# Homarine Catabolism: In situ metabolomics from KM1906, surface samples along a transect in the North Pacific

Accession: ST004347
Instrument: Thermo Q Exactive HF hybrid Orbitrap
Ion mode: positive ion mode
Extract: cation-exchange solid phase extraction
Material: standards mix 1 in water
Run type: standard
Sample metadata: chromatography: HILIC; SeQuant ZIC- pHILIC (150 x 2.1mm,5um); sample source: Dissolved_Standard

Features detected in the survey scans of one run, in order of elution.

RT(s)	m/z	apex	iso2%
729	98.061	2.8e4	-
729	69.045	2.7e4	-
729	276.062	1.6e4	-
730	86.097	8.0e4	-
730	560.123	7.5e4	-
730	131.118	7.5e4	-
730	367.140	6.5e4	-
730	351.199	6.0e4	-
730	251.097	4.8e4	-
730	160.074	4.2e4	-
730	389.122	2.8e4	-
730	339.093	2.4e4	-
731	177.100	9.6e4	-
731	381.151	5.1e4	-
731	403.133	4.1e4	-
731	255.076	4.0e4	-
731	222.029	3.3e4	-
731	242.049	3.2e4	-
731	439.053	2.8e4	-
731	158.093	2.2e4	-
731	142.996	2.1e4	-
731	85.051	2.1e4	-
731	72.045	2.0e4	-
731	335.978	1.9e4	-
731	179.012	1.8e4	-
731	124.074	1.7e4	-
732	268.030	4.3e4	-
732	77.039	3.4e4	-
732	142.123	2.5e4	-
732	191.164	2.3e4	-
732	134.064	2.1e4	-
732	369.070	1.8e4	-
732	362.010	1.7e4	-
733	320.079	9.2e4	-
733	125.000	6.3e4	-
733	98.985	5.4e4	-
733	199.082	4.3e4	-
733	185.070	3.2e4	-
733	84.058	2.2e4	-
733	303.040	1.7e4	-
